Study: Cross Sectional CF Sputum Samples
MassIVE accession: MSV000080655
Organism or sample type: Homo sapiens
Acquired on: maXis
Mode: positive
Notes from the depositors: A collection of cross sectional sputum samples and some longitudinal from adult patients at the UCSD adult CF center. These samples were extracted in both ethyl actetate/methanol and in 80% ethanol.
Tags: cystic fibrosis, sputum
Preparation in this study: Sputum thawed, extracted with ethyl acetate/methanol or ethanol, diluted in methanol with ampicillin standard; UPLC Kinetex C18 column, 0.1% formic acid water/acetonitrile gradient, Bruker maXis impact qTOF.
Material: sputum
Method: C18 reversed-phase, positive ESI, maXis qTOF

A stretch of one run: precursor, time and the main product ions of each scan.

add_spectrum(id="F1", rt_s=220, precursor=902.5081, peaks=[(187.1036, 15), (204.0812, 11), (298.0881, 10), (442.1603, 10), (457.1839, 9), (487.2070, 9), (502.1956, 9), (516.2589, 9), (544.3229, 11), (635.3093, 10), (749.3699, 11), (813.1967, 9), (876.1782, 12), (902.5078, 100)])

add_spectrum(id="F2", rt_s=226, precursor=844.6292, peaks=[(86.0974, 47), (229.1530, 52), (230.1587, 35), (269.9969, 28), (516.2048, 28), (558.3118, 28), (698.5660, 27), (740.3621, 31), (793.6171, 30), (832.7170, 36), (835.8387, 34), (839.6265, 30), (843.1200, 100), (844.6259, 53)])

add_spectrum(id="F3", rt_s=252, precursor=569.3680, peaks=[(159.0918, 22), (201.1202, 23), (215.1390, 18), (228.1704, 23), (229.1192, 48), (229.1539, 100), (230.1569, 19), (242.1483, 14), (327.2391, 17), (341.2081, 14), (351.6942, 14), (503.8145, 14), (514.3279, 14), (551.3776, 17)])

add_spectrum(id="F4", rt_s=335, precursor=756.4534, peaks=[(101.0755, 17), (184.0732, 100), (184.1189, 19), (197.1240, 16), (232.1275, 20), (265.1192, 22), (276.1264, 17), (331.2057, 25), (378.9668, 17), (389.3190, 19), (510.9918, 17), (575.9932, 15), (590.9314, 16), (679.5350, 16)])

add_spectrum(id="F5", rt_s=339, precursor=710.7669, peaks=[(104.0531, 12), (215.1370, 100), (288.2854, 11), (310.2674, 32), (311.2787, 12), (314.7836, 13), (371.2286, 12), (377.0464, 12), (410.0518, 12), (419.2372, 36), (420.2438, 29), (421.2484, 19), (565.0825, 12), (578.8267, 14)])

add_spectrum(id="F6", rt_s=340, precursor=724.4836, peaks=[(129.0988, 8), (136.0797, 9), (310.2642, 8), (311.2735, 9), (347.6942, 10), (357.1244, 9), (437.1962, 100), (438.1986, 24), (439.1964, 14), (481.1535, 9), (481.3008, 8), (486.0366, 8), (567.8503, 9), (582.2946, 9)])

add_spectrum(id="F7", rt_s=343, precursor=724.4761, peaks=[(49.0765, 8), (129.0535, 7), (174.0560, 7), (174.8806, 7), (217.1340, 8), (310.2730, 12), (337.0892, 8), (421.0169, 7), (437.1938, 100), (438.1976, 37), (439.1968, 11), (484.3197, 7), (534.9900, 8), (557.2319, 7)])

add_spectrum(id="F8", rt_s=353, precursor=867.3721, peaks=[(242.1525, 4), (437.1897, 14), (438.1847, 6), (438.2766, 4), (453.1704, 100), (454.1703, 23), (455.1700, 16), (490.2882, 7), (629.0308, 5)])

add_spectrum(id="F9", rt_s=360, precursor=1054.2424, peaks=[(212.1006, 11), (341.1479, 13), (344.1997, 9), (349.6910, 7), (358.1718, 100), (359.1743, 32), (360.1849, 10), (437.1921, 11), (471.2611, 12), (472.2510, 10), (491.3359, 8), (518.7958, 7), (540.3085, 7), (1054.2299, 7)])

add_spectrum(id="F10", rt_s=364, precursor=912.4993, peaks=[(124.9963, 14), (230.1072, 12), (277.1387, 13), (341.1382, 13), (342.2261, 14), (358.1723, 100), (359.1771, 14), (360.1731, 18), (495.3414, 17), (500.2069, 11), (516.3138, 14), (517.3137, 30), (648.3083, 12), (908.1942, 15)])

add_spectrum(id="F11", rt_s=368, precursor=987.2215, peaks=[(104.1046, 12), (212.1003, 8), (261.1183, 10), (312.1608, 5), (341.1402, 9), (343.2017, 7), (358.1716, 100), (359.1743, 24), (437.1976, 5), (471.2568, 13), (472.2590, 7), (522.2830, 6), (574.2758, 7), (576.2543, 6)])

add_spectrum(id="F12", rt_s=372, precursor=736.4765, peaks=[(86.1013, 4), (89.0644, 6), (184.0731, 14), (303.1186, 5), (314.2435, 5), (322.2727, 9), (356.2563, 4), (435.0281, 5), (437.1938, 100), (438.1966, 30), (439.1952, 11)])

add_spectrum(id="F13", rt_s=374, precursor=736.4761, peaks=[(184.0719, 25), (213.0840, 4), (303.1233, 6), (322.2779, 10), (325.1339, 4), (325.2021, 4), (405.8912, 5), (437.1936, 100), (438.1969, 39), (439.2038, 12), (458.2339, 5), (661.8560, 5), (675.0958, 5), (732.5389, 5)])

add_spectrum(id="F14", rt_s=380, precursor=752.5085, peaks=[(85.0640, 8), (146.9825, 12), (164.1537, 9), (176.0683, 9), (184.0730, 13), (337.1053, 19), (338.3032, 36), (339.3023, 16), (340.1000, 8), (389.3019, 14), (433.2066, 8), (437.1951, 100), (438.1941, 17), (583.1104, 9)])

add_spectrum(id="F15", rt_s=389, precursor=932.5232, peaks=[(104.1218, 4), (146.9801, 6), (313.2760, 4), (459.2470, 13), (460.2502, 16), (518.3227, 100), (519.3290, 26), (520.3196, 7)])

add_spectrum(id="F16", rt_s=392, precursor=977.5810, peaks=[(313.2749, 37), (314.2723, 17), (339.2894, 14), (340.2954, 11), (393.2373, 10), (436.2823, 24), (437.2832, 12), (454.2931, 100), (455.2944, 30), (518.3260, 20), (519.3283, 12), (524.3046, 21), (568.3505, 11), (672.3615, 9)])

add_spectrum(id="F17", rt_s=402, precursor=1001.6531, peaks=[(184.0728, 36), (185.0724, 6), (339.2902, 11), (462.3029, 7), (480.3115, 21), (496.3379, 6), (504.3573, 10), (518.3231, 8), (519.3265, 5), (522.3567, 100), (523.3591, 32), (524.2731, 4), (524.3736, 8), (544.3387, 23)])

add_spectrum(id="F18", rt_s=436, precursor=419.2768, peaks=[(127.0381, 10), (148.0327, 10), (155.0074, 9), (180.9847, 11), (230.1270, 8), (272.0195, 11), (293.1302, 17), (294.1440, 8), (299.2804, 8), (333.1664, 17), (337.2114, 13), (380.1756, 9), (417.2931, 9), (419.2797, 100)])

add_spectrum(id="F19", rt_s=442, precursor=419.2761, peaks=[(81.0675, 11), (124.9404, 9), (127.0356, 8), (141.9149, 9), (148.1147, 8), (199.0965, 12), (217.0928, 9), (269.3176, 10), (286.7444, 12), (293.1306, 11), (295.1433, 8), (337.2039, 9), (417.6865, 9), (419.2774, 100)])

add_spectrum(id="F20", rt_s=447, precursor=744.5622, peaks=[(124.9975, 7), (133.0839, 7), (184.0721, 100), (185.0725, 5), (265.2541, 10), (364.2620, 6), (423.1898, 5), (449.2405, 8), (464.3615, 5), (479.3496, 5), (603.5342, 26), (604.5516, 11), (605.5446, 7), (606.6340, 5)])

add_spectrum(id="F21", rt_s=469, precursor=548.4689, peaks=[(88.0755, 11), (219.1739, 75), (220.1771, 19), (270.2781, 100), (271.2810, 31), (272.2859, 10), (280.1911, 12), (303.2099, 13), (306.2151, 11), (319.2748, 13), (321.0961, 13), (337.1728, 11), (341.9901, 11), (548.4706, 96)])

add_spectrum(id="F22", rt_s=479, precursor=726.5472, peaks=[(107.0839, 15), (161.0004, 10), (184.0727, 100), (185.0761, 12), (188.0702, 11), (287.2836, 11), (289.2885, 11), (337.2710, 17), (354.3009, 10), (364.2578, 22), (364.2914, 13), (543.4967, 12), (586.5202, 10), (587.5417, 16)])

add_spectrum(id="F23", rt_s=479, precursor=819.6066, peaks=[(104.1077, 6), (124.9992, 6), (146.9760, 7), (164.9875, 7), (184.0719, 100), (185.0750, 14), (185.1007, 6), (484.4028, 5), (754.5366, 5), (757.5076, 7), (758.5176, 5), (758.5808, 6), (806.5682, 10), (817.5984, 5)])

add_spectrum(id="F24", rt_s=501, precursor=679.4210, peaks=[(184.0722, 17), (216.1161, 5), (267.1180, 19), (268.1207, 7), (323.1733, 5), (325.2069, 6), (337.1078, 4), (349.2137, 4), (435.2242, 5), (461.2058, 5), (555.0198, 5), (677.4016, 10), (677.5012, 5), (679.4216, 100)])

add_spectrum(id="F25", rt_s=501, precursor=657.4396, peaks=[(161.0789, 29), (219.1755, 27), (259.1737, 27), (267.1191, 79), (268.1285, 16), (323.1852, 100), (324.1902, 38), (331.1398, 14), (350.2176, 16), (415.1735, 32), (433.1846, 45), (471.2366, 39), (527.3036, 20), (639.3217, 15)])

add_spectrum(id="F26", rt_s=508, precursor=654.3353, peaks=[(239.0431, 7), (337.0253, 14), (393.0860, 9), (469.1229, 9), (525.1793, 20), (526.1829, 13), (527.3404, 9), (581.2427, 100), (582.2462, 32), (583.2441, 16), (637.3079, 64), (638.3132, 21), (639.3118, 15), (639.4199, 6)])

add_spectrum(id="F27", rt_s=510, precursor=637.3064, peaks=[(83.0520, 9), (147.1156, 24), (165.9593, 9), (295.1077, 11), (337.0256, 45), (393.0870, 58), (469.1208, 14), (525.1843, 45), (526.1857, 27), (527.1965, 13), (581.2471, 100), (582.2477, 65), (583.2466, 27), (637.3052, 29)])

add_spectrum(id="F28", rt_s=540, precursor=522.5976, peaks=[(79.9742, 9), (160.0359, 9), (161.1368, 13), (184.0700, 17), (275.8494, 10), (307.2006, 12), (340.2906, 11), (367.4007, 8), (381.3073, 10), (384.0617, 8), (398.3101, 9), (427.3634, 9), (520.6680, 10), (522.5990, 100)])

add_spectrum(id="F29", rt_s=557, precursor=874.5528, peaks=[(86.1066, 20), (184.0727, 100), (184.1838, 19), (185.0914, 20), (201.0962, 25), (283.9935, 17), (535.4929, 22), (599.5046, 22), (696.5811, 17), (749.5167, 18), (806.5724, 77), (807.5752, 32), (808.5746, 27), (872.6421, 37)])

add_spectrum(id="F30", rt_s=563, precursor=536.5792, peaks=[(224.0994, 13), (224.8706, 16), (238.0192, 15), (242.8556, 14), (282.2735, 22), (282.3085, 14), (284.3001, 13), (299.3071, 12), (342.8072, 13), (349.1189, 13), (389.3860, 12), (442.4323, 12), (534.5764, 12), (536.5812, 100)])

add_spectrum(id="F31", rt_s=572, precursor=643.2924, peaks=[(107.0591, 5), (175.1275, 5), (235.0440, 5), (242.8459, 5), (285.0435, 4), (341.2404, 4), (348.2459, 5), (460.0910, 6), (509.1890, 5), (510.1795, 4), (510.2078, 8), (575.2726, 5), (637.1636, 5), (643.2934, 100)])

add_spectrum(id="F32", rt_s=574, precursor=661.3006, peaks=[(125.1026, 20), (129.9695, 16), (184.0721, 60), (185.0748, 17), (193.0394, 16), (279.1129, 16), (335.1860, 20), (408.9323, 15), (456.9153, 17), (509.1799, 30), (643.2903, 100), (644.2965, 82), (645.2996, 18), (659.2654, 15)])

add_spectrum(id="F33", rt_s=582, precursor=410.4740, peaks=[(97.0554, 9), (107.0614, 10), (110.1064, 8), (110.1210, 8), (125.0118, 10), (145.0967, 13), (178.1478, 7), (184.9023, 10), (186.2211, 9), (226.9498, 13), (241.0561, 9), (254.1492, 9), (390.1713, 10), (410.4737, 100)])

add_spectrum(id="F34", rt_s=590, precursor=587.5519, peaks=[(86.0975, 13), (117.0911, 15), (147.9917, 16), (168.0970, 14), (184.0737, 18), (193.1948, 16), (240.0942, 17), (255.2439, 14), (315.1720, 16), (323.9530, 15), (427.6638, 18), (465.8841, 14), (585.5021, 14), (587.5504, 100)])

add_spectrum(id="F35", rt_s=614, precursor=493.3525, peaks=[(101.0597, 30), (102.0915, 29), (104.0106, 29), (109.1116, 26), (127.1110, 67), (253.0428, 45), (309.1039, 36), (313.2128, 30), (327.2543, 100), (329.2557, 29), (349.2301, 50), (365.1580, 32), (423.9923, 25), (493.3596, 92)])

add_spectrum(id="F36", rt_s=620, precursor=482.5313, peaks=[(128.0709, 14), (151.1155, 12), (167.0418, 13), (211.0349, 12), (221.2280, 11), (226.2533, 13), (233.0252, 13), (252.2607, 12), (254.2878, 34), (333.1809, 14), (464.5242, 18), (465.5320, 17), (479.4239, 13), (482.5280, 100)])

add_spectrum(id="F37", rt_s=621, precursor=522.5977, peaks=[(80.9532, 12), (90.9752, 12), (107.9602, 12), (127.9360, 11), (158.9666, 13), (168.1048, 14), (184.8845, 12), (195.1172, 13), (226.2505, 15), (270.2787, 11), (270.3194, 21), (283.3286, 11), (290.8228, 11), (522.5975, 100)])

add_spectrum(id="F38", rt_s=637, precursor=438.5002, peaks=[(82.9432, 12), (87.0424, 13), (94.9924, 13), (104.0075, 20), (107.9702, 14), (152.0060, 13), (177.0507, 12), (184.8864, 15), (195.9645, 12), (197.0793, 12), (200.8563, 12), (275.2121, 14), (314.1591, 13), (438.5010, 100)])

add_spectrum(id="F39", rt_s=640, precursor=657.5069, peaks=[(111.0404, 8), (117.0778, 9), (123.0896, 16), (192.9206, 8), (198.8747, 9), (200.9716, 8), (211.0833, 9), (213.8622, 9), (216.9227, 11), (358.1309, 8), (599.4078, 8), (603.5372, 9), (626.9827, 9), (657.5076, 100)])

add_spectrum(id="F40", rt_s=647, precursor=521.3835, peaks=[(109.1034, 13), (124.0869, 18), (128.1175, 15), (162.0544, 12), (270.3177, 19), (283.2250, 14), (327.2559, 43), (350.2533, 14), (355.2837, 75), (356.2888, 29), (357.2877, 17), (377.2639, 43), (378.2638, 16), (521.3843, 100)])

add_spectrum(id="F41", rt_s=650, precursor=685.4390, peaks=[(95.0643, 9), (105.0654, 10), (133.0909, 9), (135.0012, 9), (149.0164, 9), (158.9664, 9), (217.7587, 9), (226.9553, 13), (245.1039, 9), (445.2848, 9), (496.2593, 12), (552.3411, 9), (664.4654, 16), (685.4370, 100)])

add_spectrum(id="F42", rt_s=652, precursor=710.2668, peaks=[(233.0253, 10), (551.3425, 11), (552.3315, 20), (607.3994, 17), (651.2219, 16), (663.4550, 37), (667.2365, 100), (668.2438, 32), (669.2373, 36), (670.2526, 18), (672.2285, 13), (685.2540, 18), (687.2523, 18), (708.2561, 19)])

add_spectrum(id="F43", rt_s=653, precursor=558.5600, peaks=[(74.8933, 18), (190.0168, 18), (191.0725, 16), (198.0991, 18), (198.8665, 17), (216.9225, 33), (226.9484, 24), (233.2068, 17), (311.9009, 17), (317.0089, 20), (414.9444, 18), (431.2632, 16), (517.2704, 17), (558.5558, 100)])

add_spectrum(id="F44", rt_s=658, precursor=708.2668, peaks=[(317.0313, 10), (333.0663, 12), (479.0849, 7), (551.3262, 11), (607.3978, 8), (667.2394, 100), (668.2442, 50), (669.2372, 47), (670.2373, 17), (685.2397, 11), (687.2548, 9), (688.2510, 7), (705.4568, 7), (708.2617, 12)])

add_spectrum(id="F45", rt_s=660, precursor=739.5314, peaks=[(104.1122, 15), (119.0852, 12), (175.1731, 12), (184.0725, 100), (185.0786, 14), (200.1423, 15), (204.1245, 13), (216.9237, 11), (229.9499, 12), (232.8984, 12), (316.0768, 12), (401.2566, 12), (455.8434, 12), (586.8191, 12)])

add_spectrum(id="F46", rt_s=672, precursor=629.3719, peaks=[(79.9827, 7), (118.0927, 8), (131.8524, 6), (152.9628, 7), (215.9103, 7), (226.9497, 7), (296.0959, 6), (307.1190, 7), (385.1524, 6), (496.2599, 7), (497.2594, 10), (539.1290, 6), (560.5001, 11), (629.3697, 100)])

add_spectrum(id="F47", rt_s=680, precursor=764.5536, peaks=[(120.9681, 7), (124.9999, 12), (134.9988, 14), (146.9807, 11), (184.0718, 100), (226.9594, 9), (312.2738, 9), (339.9020, 7), (507.9009, 7), (559.5135, 11), (705.4760, 14), (706.4832, 10), (707.5045, 13), (764.5506, 18)])

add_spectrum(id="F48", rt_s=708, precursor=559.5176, peaks=[(113.0732, 9), (132.9921, 9), (138.9092, 9), (162.0538, 11), (207.1052, 12), (213.1653, 9), (225.0345, 11), (226.9547, 9), (258.1512, 9), (322.9725, 10), (364.1758, 9), (491.2385, 10), (530.2730, 10), (559.5197, 100)])

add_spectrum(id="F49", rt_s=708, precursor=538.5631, peaks=[(80.9494, 14), (147.0111, 20), (190.0161, 19), (208.1479, 13), (246.8744, 15), (254.2913, 17), (281.2887, 16), (282.2781, 100), (282.3515, 15), (283.2805, 38), (284.2975, 19), (299.3063, 29), (492.5649, 18), (536.5769, 62)])

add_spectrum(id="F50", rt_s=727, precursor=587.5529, peaks=[(52.9430, 9), (89.0611, 10), (158.9618, 11), (162.9948, 10), (196.8597, 9), (218.9241, 14), (226.9527, 16), (229.0162, 9), (230.0161, 9), (252.8743, 9), (353.2327, 10), (462.3432, 11), (585.4503, 9), (587.5536, 100)])

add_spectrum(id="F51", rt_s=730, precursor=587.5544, peaks=[(77.9099, 6), (90.9773, 17), (129.9862, 11), (148.0042, 7), (158.9660, 14), (208.8897, 7), (216.9205, 25), (218.9197, 7), (254.8161, 11), (282.2729, 7), (323.1601, 6), (346.6546, 7), (410.7541, 6), (587.5518, 100)])

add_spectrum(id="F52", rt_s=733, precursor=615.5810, peaks=[(80.9479, 13), (90.9766, 25), (135.0014, 20), (149.0424, 15), (149.0821, 14), (158.9942, 14), (161.0160, 12), (195.9749, 15), (223.8886, 12), (228.0412, 12), (240.0914, 12), (299.0613, 18), (357.0653, 17), (615.5823, 100)])

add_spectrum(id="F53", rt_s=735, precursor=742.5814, peaks=[(46.8985, 8), (125.0053, 8), (134.9968, 8), (176.0976, 9), (180.8915, 8), (184.0731, 100), (185.0782, 8), (193.1922, 8), (225.2590, 8), (237.0057, 8), (603.5548, 12), (604.5563, 9), (739.5886, 8), (740.5026, 10)])

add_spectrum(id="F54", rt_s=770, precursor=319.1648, peaks=[(67.0882, 13), (80.9476, 14), (82.9468, 20), (89.9728, 15), (132.0721, 13), (135.0010, 13), (211.1068, 12), (213.1124, 23), (214.1167, 25), (215.0911, 15), (220.1055, 12), (237.1127, 15), (302.1477, 15), (319.1693, 100)])

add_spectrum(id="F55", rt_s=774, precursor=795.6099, peaks=[(124.9998, 5), (146.9786, 7), (181.7773, 5), (184.0726, 100), (185.0744, 11), (195.0088, 6), (216.9267, 8), (226.9545, 11), (270.9802, 5), (396.9109, 5), (535.8047, 5), (732.5045, 6), (733.6366, 5), (791.5863, 6)])

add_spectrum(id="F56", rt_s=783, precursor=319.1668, peaks=[(65.0364, 12), (93.0668, 11), (170.0687, 14), (171.0529, 16), (212.1060, 21), (213.1099, 67), (214.1147, 11), (234.1276, 13), (238.1078, 17), (251.1331, 15), (263.1105, 12), (278.1375, 23), (279.1805, 15), (319.1668, 100)])

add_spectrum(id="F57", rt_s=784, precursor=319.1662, peaks=[(162.1018, 6), (173.0894, 7), (204.1178, 7), (212.1036, 19), (213.1100, 46), (214.1093, 8), (222.2755, 6), (229.7889, 8), (237.1091, 37), (261.1108, 8), (278.1362, 12), (278.1785, 7), (286.1050, 7), (319.1657, 100)])

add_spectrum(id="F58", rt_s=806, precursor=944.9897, peaks=[(117.0563, 50), (125.0315, 41), (241.0802, 39), (265.8996, 42), (267.1068, 46), (279.9481, 39), (290.9167, 48), (354.9667, 39), (359.1513, 45), (407.1856, 42), (569.3042, 49), (826.4974, 41), (828.6991, 49), (944.9882, 100)])
